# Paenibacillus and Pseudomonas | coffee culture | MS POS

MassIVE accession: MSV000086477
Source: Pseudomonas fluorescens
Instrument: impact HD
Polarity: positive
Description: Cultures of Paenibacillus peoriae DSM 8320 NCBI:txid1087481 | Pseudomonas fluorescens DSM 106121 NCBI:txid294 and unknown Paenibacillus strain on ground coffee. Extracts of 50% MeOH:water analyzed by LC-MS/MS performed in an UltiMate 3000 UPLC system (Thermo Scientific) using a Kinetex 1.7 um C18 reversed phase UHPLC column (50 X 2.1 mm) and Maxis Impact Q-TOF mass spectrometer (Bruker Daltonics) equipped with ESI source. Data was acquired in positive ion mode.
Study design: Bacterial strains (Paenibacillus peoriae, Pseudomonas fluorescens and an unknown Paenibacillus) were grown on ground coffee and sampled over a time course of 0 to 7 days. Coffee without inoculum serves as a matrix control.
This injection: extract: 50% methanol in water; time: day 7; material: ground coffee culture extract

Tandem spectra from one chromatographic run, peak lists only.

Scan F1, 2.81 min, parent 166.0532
80.9839 42
94.0178 19
98.0140 18
106.0211 25
107.0294 35
110.0168 33
120.0388 55
121.0357 17
123.0267 16
133.0137 67
136.0369 34
137.0338 15
146.0235 32
147.0319 36
148.0393 100
164.0371 35
164.1100 24
166.0515 25

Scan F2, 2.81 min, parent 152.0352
79.0040 21
80.0000 10
80.9831 7
93.0120 9
95.9984 31
105.0025 9
106.0214 41
107.0274 11
108.0374 9
109.0091 7
116.0075 11
117.0166 12
122.0201 11
133.0135 70
134.0215 100
135.0266 12
150.0567 14
152.0350 14

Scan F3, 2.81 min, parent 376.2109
83.9951 8
86.0485 6
95.9983 6
120.0400 21
121.0463 9
148.0393 9
165.0681 5
172.0428 6
189.0741 7
195.0592 15
217.0717 4
233.1409 100
234.1444 16
235.1205 15
279.1512 10
374.1500 9
374.1833 11
376.2106 33

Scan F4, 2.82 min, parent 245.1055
70.0123 14
98.0136 6
103.0104 7
108.0013 6
120.0396 50
132.0427 5
146.0239 7
148.0403 7
153.0309 11
154.0389 100
155.0435 5
159.0574 10
172.0791 16
188.0423 9
200.0794 5
217.1068 7
229.0477 11
245.1063 15

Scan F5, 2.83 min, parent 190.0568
91.0068 9
95.0022 30
95.9989 11
108.0004 43
109.0085 16
118.0227 13
133.0141 31
134.0210 10
144.0434 21
146.0238 55
147.0322 34
148.0406 18
160.0408 18
162.0575 12
164.0370 17
188.0419 17
188.0770 17
190.0566 100

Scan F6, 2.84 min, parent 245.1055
108.0009 14
118.0229 14
120.0398 48
130.0261 19
132.0417 23
146.0239 30
148.0397 14
154.0391 100
159.0578 54
160.0415 19
170.0269 18
172.0799 14
188.0397 31
200.0787 13
229.0482 24
243.0922 18
243.1282 14
245.1063 19

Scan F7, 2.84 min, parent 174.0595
79.9992 5
93.0105 15
95.0029 25
115.0128 5
117.0158 13
118.0210 4
129.0309 5
130.0261 66
131.0320 15
132.0413 11
133.0131 12
144.0436 9
146.0594 7
148.0391 7
159.0325 5
160.0649 8
172.0417 7
174.0595 100

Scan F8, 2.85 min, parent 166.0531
91.0079 16
105.0132 14
107.0287 27
111.0126 26
120.0395 36
121.0375 15
122.0203 16
123.0253 14
131.0320 16
133.0137 59
136.0387 16
137.0331 100
146.0239 32
147.0316 23
148.0392 81
152.0591 31
164.0375 16
166.0530 18

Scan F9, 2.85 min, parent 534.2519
83.9957 12
86.0476 11
129.0270 13
136.0375 100
163.0070 16
177.0227 11
190.0579 11
195.0572 34
197.0994 8
212.0760 12
220.1189 15
240.0745 23
295.1474 11
333.2148 13
358.1291 8
531.2092 9
531.2810 8
532.2171 25

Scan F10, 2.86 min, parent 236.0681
120.0031 33
122.0203 15
132.0419 10
133.0136 19
134.0201 15
144.0443 16
146.0243 17
147.0314 52
148.0034 100
148.0396 48
149.0100 40
161.0714 10
162.0572 54
172.0428 25
174.0603 16
176.0388 12
190.0571 90
191.0619 12

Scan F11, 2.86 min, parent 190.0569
95.0028 23
108.0005 28
118.0239 14
130.0268 13
133.0142 30
134.0191 14
144.0454 21
145.0413 13
146.0242 53
147.0312 49
148.0392 30
160.0410 22
162.0577 31
164.0373 56
172.0440 17
188.0425 17
188.0772 25
190.0568 100

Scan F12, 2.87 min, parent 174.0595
79.9995 8
93.0100 11
95.0032 25
103.0096 18
117.0147 14
130.0260 74
131.0316 19
132.0409 18
133.0148 15
144.0446 13
146.0219 10
146.0614 9
148.0399 15
158.0280 7
159.0558 7
160.0653 9
172.0426 8
174.0597 100

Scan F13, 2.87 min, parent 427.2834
70.0126 26
86.0480 15
120.0406 8
163.0058 9
169.1011 30
183.1190 100
184.1223 14
195.0596 18
197.1005 39
211.1172 48
231.1460 26
267.1288 23
328.2084 52
329.2114 13
425.1681 16
425.2010 11
425.2438 18
427.2816 9

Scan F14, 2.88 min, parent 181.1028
94.0180 20
98.9307 26
121.0351 80
122.0191 23
122.0426 66
123.0264 52
133.0385 64
135.0530 75
136.0392 27
136.0618 69
137.0693 100
141.0190 24
147.0550 69
148.0634 56
149.0677 25
162.0588 26
163.0900 80
164.0918 21

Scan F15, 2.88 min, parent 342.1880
86.0481 59
108.0008 20
136.0385 27
146.0248 23
164.0392 20
183.0817 23
190.0562 24
216.0722 19
228.0768 20
229.1294 19
282.1021 22
284.1120 20
296.1094 19
298.0909 19
298.1179 19
324.1096 25
340.1047 66
340.1416 100

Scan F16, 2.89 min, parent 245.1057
70.0126 16
98.0143 36
103.0100 10
108.0012 8
120.0400 94
146.0236 8
148.0397 8
153.0320 15
154.0388 100
155.0432 8
160.0417 8
172.0800 13
184.0461 7
186.0606 7
200.0786 7
217.1064 8
229.0486 9
245.1079 17

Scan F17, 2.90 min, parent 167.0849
80.9956 7
95.0146 21
96.0224 10
97.0304 26
110.0183 6
111.0108 10
121.0357 7
122.0445 8
123.0163 9
124.0234 89
124.9834 14
125.0306 100
126.0344 7
137.0334 21
148.0392 9
149.0687 5
152.0589 7
167.0864 21

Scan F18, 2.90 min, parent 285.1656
93.0236 24
105.0257 42
119.0443 32
131.0468 42
143.0484 38
145.0652 59
155.0514 37
157.0674 46
159.0823 28
169.0693 38
171.0856 26
183.0862 100
197.1044 40
211.1214 38
229.0973 27
239.1562 58
283.1270 25
285.1656 34

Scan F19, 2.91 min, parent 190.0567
95.0026 10
108.0014 24
117.0158 13
133.0140 28
134.0206 12
144.0450 17
146.0232 51
147.0314 45
148.0392 27
159.0327 12
160.0429 11
162.0583 24
164.0364 10
170.0277 9
172.0440 17
188.0409 11
188.0788 15
190.0570 100

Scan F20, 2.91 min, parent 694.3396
86.0488 15
110.0281 87
155.0581 66
156.0426 100
159.0578 98
163.0053 16
211.1180 12
240.0732 25
296.1358 15
341.1590 18
342.1429 22
353.1675 15
539.2589 13
648.3264 12
691.3422 17
692.2924 14
692.3381 17
694.3374 84

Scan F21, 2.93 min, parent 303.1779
98.9293 48
105.0256 41
119.0438 62
131.0466 100
143.0489 37
145.0643 48
146.0618 35
155.0509 41
157.0667 41
158.0826 66
169.0683 42
183.0866 38
192.0715 44
197.1028 41
211.1213 86
239.1558 48
285.1679 57
301.1372 61

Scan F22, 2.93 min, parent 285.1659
91.0068 22
105.0261 28
126.0882 24
131.0463 25
145.0656 23
157.0653 21
169.0683 30
183.0848 53
195.0629 29
197.1046 28
211.1201 30
226.0618 26
239.1557 46
267.0916 31
268.0995 66
269.1027 24
283.0916 32
283.1260 100

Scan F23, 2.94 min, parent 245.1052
120.0396 100
146.0254 29
154.0384 89
160.0405 33
162.0571 28
174.0587 26
186.0611 29
188.0760 22
189.0498 22
199.0591 25
200.0783 30
202.0585 44
226.0610 23
228.0760 36
229.0501 24
243.0938 40
243.1275 21
245.1092 28

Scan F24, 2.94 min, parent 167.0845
95.0131 19
96.0215 10
97.0314 15
109.0321 31
111.0115 17
120.0389 8
121.0366 10
123.0146 53
124.0220 38
125.0312 32
133.0144 16
137.0331 67
138.0411 100
139.0489 13
147.0301 11
148.0381 20
152.0598 11
167.0852 20

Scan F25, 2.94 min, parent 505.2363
86.0480 6
110.0279 6
120.0431 5
137.0230 9
147.0072 25
150.0560 5
161.0274 6
163.0056 12
195.0581 24
293.1343 10
311.1443 5
329.1600 23
347.1713 25
502.1549 5
502.2112 12
503.2021 9
503.2379 12
505.2369 100

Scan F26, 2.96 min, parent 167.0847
83.0108 6
95.0134 13
109.0329 40
111.0125 6
121.0349 5
123.0148 10
124.0247 9
125.0308 14
133.0148 5
137.0332 80
138.0410 100
139.0450 10
152.0583 9
167.0850 12

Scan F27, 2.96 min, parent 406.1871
86.0480 19
119.0072 8
120.0399 22
132.0625 11
136.0377 100
137.0420 10
149.0344 9
150.0559 11
152.0709 15
163.0052 9
188.0415 8
190.0582 9
195.0605 22
202.0565 11
247.0850 33
386.1418 8
404.1469 20
404.1928 19

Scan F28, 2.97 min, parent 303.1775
98.9298 39
131.0454 55
137.0220 41
144.0443 40
155.0507 41
157.0659 37
158.9620 37
167.0482 62
176.0393 35
183.0873 37
211.1214 66
216.0766 42
243.0910 100
244.0965 86
245.1020 43
258.0908 44
301.1075 35
301.1384 80

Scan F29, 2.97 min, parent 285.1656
126.0878 19
145.0664 19
159.0563 20
160.0409 21
183.0874 19
195.0627 32
199.0565 19
202.0578 20
212.0804 19
226.0614 28
240.0796 33
241.1107 19
266.0972 37
267.0929 36
268.0970 84
269.1079 20
270.0940 21
283.1262 100

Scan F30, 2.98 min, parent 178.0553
88.9903 27
91.0079 39
120.0390 30
121.0345 58
122.0416 36
132.0066 50
132.0400 31
133.0135 82
133.0379 35
134.0217 100
136.0380 30
147.0556 64
148.0391 99
150.0190 99
160.0422 65
162.0582 26
176.0399 52
178.0546 61

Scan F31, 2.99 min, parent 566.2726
110.0282 94
111.0315 6
155.0581 36
156.0423 83
157.0452 7
159.0579 100
160.0613 12
187.0561 7
195.0595 6
197.1004 11
296.1344 7
324.1291 10
325.1143 10
342.1424 11
520.2642 13
548.2639 6
564.2606 6
566.2755 31

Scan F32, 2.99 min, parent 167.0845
97.0289 5
109.0094 9
109.0324 28
110.0168 7
110.0407 7
120.0390 9
121.0347 8
123.0149 7
124.0238 5
133.0136 21
137.0331 100
138.0408 53
139.0464 7
147.0302 8
148.0399 23
149.0722 5
152.0593 36
167.0861 21

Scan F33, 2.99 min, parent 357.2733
80.9835 12
86.0480 100
98.0503 44
120.0401 21
136.0370 9
146.0237 8
163.0057 8
178.0559 7
195.0592 12
197.1015 8
199.1526 83
200.1544 9
221.1012 7
227.1525 21
244.1096 8
312.1058 8
314.1243 8
355.1535 36

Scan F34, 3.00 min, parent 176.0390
103.0098 31
108.0008 30
117.0158 29
121.0358 74
130.0258 100
131.0331 34
132.0057 41
133.0132 87
134.0211 38
136.0612 82
147.0300 28
148.0389 92
150.0192 25
158.0259 26
160.0423 42
161.0484 31
174.0594 73
176.0391 94

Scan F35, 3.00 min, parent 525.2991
86.0483 87
110.0278 100
137.0216 27
163.0052 39
195.0594 49
197.0999 46
211.1173 23
214.0810 21
227.0879 91
329.1570 24
334.0931 26
338.1948 21
522.1761 41
522.2091 42
522.2540 22
522.2841 28
523.2261 44
523.3018 19

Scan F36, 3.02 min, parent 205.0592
115.0119 11
116.0196 9
117.0262 9
122.0189 10
138.0168 7
141.0332 9
144.0199 10
145.0282 17
148.0403 8
159.0554 8
160.0419 11
162.0338 11
162.0570 9
163.0420 14
178.0550 100
179.0590 13
187.0539 8
205.0589 42

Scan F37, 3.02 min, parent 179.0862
91.0070 19
107.0176 17
108.0365 12
121.0349 100
122.0196 12
122.0432 33
133.0384 16
134.0213 20
134.0577 16
135.0538 53
136.0348 11
136.0610 93
137.0658 15
146.0463 15
147.0546 12
162.0579 16
164.0691 16
179.0874 21

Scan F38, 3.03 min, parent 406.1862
80.9835 23
83.9953 12
86.0485 25
98.0498 13
120.0399 12
132.0621 8
136.0371 100
150.0561 53
153.0292 10
163.0074 13
177.0241 11
195.0583 26
202.0579 12
247.0850 44
263.1556 14
404.1470 23
404.1709 20
404.2387 10

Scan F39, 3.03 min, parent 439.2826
70.0130 21
80.9836 18
86.0478 24
116.0282 26
120.0385 17
136.0381 33
137.0217 16
163.0055 20
177.0247 21
183.1185 100
195.0589 50
211.1179 98
212.1184 15
216.0745 14
229.1298 42
326.1912 26
437.1664 42
437.2009 33

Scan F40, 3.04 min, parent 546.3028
110.0302 7
136.0359 7
163.0052 12
177.0232 8
195.0592 100
196.0639 13
197.0990 6
239.1132 8
260.1310 6
262.0884 8
289.1016 8
309.1650 6
366.2314 28
367.2325 8
384.2425 24
543.2461 16
544.2045 32
546.3041 87

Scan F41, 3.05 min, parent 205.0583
115.0123 46
116.0193 36
117.0274 32
136.0376 17
141.0336 21
144.0201 32
145.0280 54
146.0242 19
147.0113 16
147.0313 21
160.0423 28
161.0274 18
162.0338 28
163.0403 33
178.0557 62
187.0551 22
190.0344 28
205.0585 100

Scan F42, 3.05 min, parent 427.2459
83.9949 8
86.0479 100
87.0512 8
137.0223 6
141.0291 6
154.0878 5
177.0232 6
183.1176 13
195.0593 22
197.0998 78
198.1028 9
203.1116 28
211.1163 7
216.0979 5
225.0985 12
328.2086 6
425.1656 9
425.2011 7

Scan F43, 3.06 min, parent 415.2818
72.0281 11
86.0477 54
98.0514 15
110.0169 9
120.0390 17
143.0807 47
150.0547 10
157.0990 38
171.0812 52
185.0984 10
195.0584 100
196.0610 11
209.1067 10
245.1635 23
396.1324 11
398.1519 9
413.1631 23
413.1949 23

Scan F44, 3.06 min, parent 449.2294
86.0486 15
110.0254 9
120.0401 10
147.0076 13
163.0058 17
195.0585 46
219.0855 9
246.1003 13
247.0841 12
255.0429 28
256.0475 10
265.0953 25
332.1795 16
378.1885 59
379.1924 22
446.1762 11
447.1904 20
449.2289 100

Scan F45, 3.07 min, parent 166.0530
79.9996 6
104.0057 7
105.0124 7
109.0086 27
110.0168 4
122.0199 5
124.0354 20
133.0137 57
134.0174 6
140.0326 7
148.0397 100
149.0428 11
151.0278 9
152.0587 5
166.0526 29

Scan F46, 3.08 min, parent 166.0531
80.0003 5
104.0048 5
105.0117 7
109.0085 30
110.0147 4
124.0346 20
133.0132 46
148.0398 100
149.0432 7
151.0271 11
166.0535 29

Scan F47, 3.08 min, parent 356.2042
83.9958 30
86.0484 93
98.0127 14
120.0389 14
126.0160 12
129.0266 35
132.0631 24
136.0374 12
137.0205 15
162.0567 16
181.1405 13
197.0995 100
198.1037 19
296.1086 15
338.1250 17
340.1444 12
354.1211 43
354.1545 53

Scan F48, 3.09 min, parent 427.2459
70.0119 8
86.0479 100
87.0514 11
120.0413 8
157.0987 19
178.0540 8
185.0980 15
195.0589 48
197.1006 72
198.1025 12
203.1105 26
204.0737 8
216.0967 18
225.0987 10
267.1281 11
313.1370 18
425.1696 12
425.2064 13

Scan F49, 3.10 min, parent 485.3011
83.9954 24
86.0481 100
101.0267 18
128.1037 40
131.0794 19
152.0722 36
163.0059 27
180.0734 25
195.0587 89
197.1017 29
227.1141 73
231.1247 17
242.1275 57
243.1102 29
244.1432 20
482.1762 22
482.2163 33
483.2095 43

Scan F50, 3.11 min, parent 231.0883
121.0349 33
122.0400 4
199.0588 21
215.0553 100
216.0620 44
217.0655 5
231.0888 47

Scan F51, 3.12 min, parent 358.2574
86.0480 100
87.0510 8
120.0391 4
132.0624 8
197.1014 6
199.1527 40
200.1548 5
227.1492 5
245.1626 14
356.1370 5
356.1746 5

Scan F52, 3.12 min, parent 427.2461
80.9839 14
86.0482 70
150.0174 15
154.0863 15
157.0993 20
163.0051 14
183.1186 14
185.0986 23
195.0586 100
196.0622 15
197.0985 46
216.0770 14
231.0858 19
233.1403 22
267.1269 25
279.1493 20
281.1320 23
425.1966 39

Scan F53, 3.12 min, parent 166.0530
79.9998 10
91.0076 10
95.0024 10
95.9989 11
105.0111 11
109.0095 36
120.0403 11
121.0352 13
122.0204 12
123.0266 14
124.0346 13
133.0128 74
148.0398 100
149.0446 17
151.0315 12
152.0610 10
164.0377 14
166.0530 27

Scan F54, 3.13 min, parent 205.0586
118.0239 100
119.0297 21
122.0202 20
130.0265 20
132.0424 37
133.0155 22
133.0381 23
134.0213 22
144.0431 19
146.0247 25
147.0536 19
148.0392 36
158.0256 41
160.0418 22
175.0319 25
176.0401 20
178.0551 34
205.0583 22

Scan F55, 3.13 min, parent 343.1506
86.0479 20
95.9982 68
120.0394 81
146.0242 100
164.0379 14
166.0552 19
176.0383 14
177.0231 18
184.0681 57
195.0572 19
202.0596 19
226.0637 14
240.0766 15
268.0795 14
282.0937 15
341.1387 36
341.1653 31
343.1543 60

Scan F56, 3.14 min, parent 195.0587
83.0112 6
110.0282 23
123.0021 13
138.0286 100
139.0314 6
195.0589 30

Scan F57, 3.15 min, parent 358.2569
83.9951 6
86.0478 100
87.0522 7
132.0629 7
137.0211 4
147.0083 4
195.0578 4
197.1008 9
199.1517 32
245.1620 10
338.1266 4
356.1350 15
356.1720 9

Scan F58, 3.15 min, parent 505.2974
70.0127 8
80.9839 4
86.0485 4
141.0295 5
152.0718 48
153.0755 5
155.0477 3
180.0714 33
181.0734 5
181.1008 3
183.1191 8
195.0592 5
209.1015 10
211.1175 5
328.2089 4
360.2161 4
406.2252 14
505.2973 100

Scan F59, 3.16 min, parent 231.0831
121.0343 43
128.0211 17
143.0476 16
158.0610 17
160.0426 28
167.0513 16
172.0456 19
173.0486 17
186.0615 16
188.0477 24
189.0602 20
199.0587 17
201.0262 24
214.0585 23
215.0546 100
216.0609 46
229.1075 20
231.0824 95

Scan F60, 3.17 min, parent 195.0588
83.0113 5
110.0282 20
123.0024 11
138.0286 100
139.0314 6
195.0588 30

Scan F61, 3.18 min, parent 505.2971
70.0124 12
86.0483 9
141.0289 7
152.0720 66
153.0751 8
155.0467 11
161.0262 14
163.0064 8
180.0707 42
183.1177 7
195.0590 25
209.0999 10
211.1165 7
395.1798 24
406.2255 13
502.2073 6
503.2005 8
505.2977 100

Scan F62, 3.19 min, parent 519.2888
101.0257 8
110.0276 12
120.0394 100
121.0431 11
152.0721 24
163.0061 15
165.0683 14
177.0223 7
180.0701 20
195.0585 18
233.1398 10
243.1087 7
261.1017 23
276.1158 12
277.0984 11
516.2036 12
517.2256 19
517.2834 7

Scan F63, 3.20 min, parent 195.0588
83.0110 5
110.0282 22
123.0022 13
138.0285 100
139.0318 5
195.0591 34

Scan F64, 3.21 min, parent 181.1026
72.0289 6
109.0319 8
111.0487 7
123.0146 11
137.0332 100
138.0405 26
139.0495 21
151.0515 16
152.0591 49
153.0657 6
181.1030 11

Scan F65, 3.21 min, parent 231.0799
118.0224 19
146.0245 23
160.0412 23
161.0426 18
167.0520 22
173.0309 24
174.0580 22
175.0425 34
186.0622 23
188.0527 29
188.0771 20
189.0623 17
201.0267 22
213.0656 21
215.0562 32
216.0529 37
229.0735 22
231.0782 100

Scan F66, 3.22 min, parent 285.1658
91.0068 45
131.0468 45
145.0659 53
157.0661 42
160.0409 53
169.0673 37
183.0867 57
190.0581 38
197.1041 37
202.0578 48
212.0433 34
226.0592 52
228.0750 34
239.1565 85
240.0765 42
267.0926 40
283.0925 41
283.1243 100

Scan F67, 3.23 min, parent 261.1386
98.9297 69
116.9446 32
120.0393 100
129.0297 29
141.0316 48
150.0541 32
160.0413 43
169.0317 33
173.0296 32
174.0587 29
176.0392 30
186.0598 32
200.0432 33
201.0740 28
202.0582 39
216.0745 56
218.0895 51
219.0404 50

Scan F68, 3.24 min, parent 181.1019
72.0278 8
109.0324 18
110.0058 9
111.0119 35
111.0491 8
121.0334 13
123.0156 22
123.0499 11
124.0207 8
125.0313 13
137.0329 100
138.0407 63
139.0496 37
151.0514 48
152.0597 47
153.0658 8
166.0790 16
181.1029 29

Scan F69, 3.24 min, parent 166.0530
91.0062 4
95.9980 6
104.0049 5
105.0117 4
108.0010 10
109.0079 5
120.0400 12
124.0342 5
124.9829 6
132.0041 4
133.0139 100
134.0181 9
146.0239 14
147.0312 4
148.0402 37
149.0441 8
166.0526 9

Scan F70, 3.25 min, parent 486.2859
86.0476 100
95.9973 19
120.0406 25
128.1039 22
131.0787 24
152.0722 31
156.0456 18
163.0040 24
177.0264 18
180.0706 25
195.0579 89
197.0996 45
214.0793 24
227.1151 36
242.1266 84
243.1109 70
483.1957 29
484.1998 47

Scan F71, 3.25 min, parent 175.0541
91.0070 9
103.0090 12
107.0175 25
108.0016 10
118.0214 8
130.0268 18
131.0226 28
132.0299 34
133.0145 23
133.0381 12
134.0229 9
145.0394 61
146.0482 39
147.0305 8
147.0555 32
148.0396 18
157.0412 12
175.0547 100

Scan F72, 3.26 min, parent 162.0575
91.0076 9
92.0006 9
104.0044 10
106.0208 16
115.0104 11
117.0149 9
118.0132 18
119.0199 12
120.0410 35
131.0213 24
132.0292 20
133.0372 34
134.0216 36
134.0570 8
144.0447 10
148.0406 8
160.0430 10
162.0574 100

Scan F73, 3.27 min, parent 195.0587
83.0111 6
110.0280 23
123.0023 13
138.0286 100
139.0320 5
195.0589 30

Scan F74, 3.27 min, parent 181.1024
80.9840 8
82.0030 7
83.0104 12
91.0089 7
107.0152 7
109.0338 13
110.0049 40
111.0124 68
121.0346 16
123.0143 20
125.0312 100
137.0328 68
138.0412 24
139.0484 16
151.0512 21
152.0585 36
166.0776 7
181.1028 28
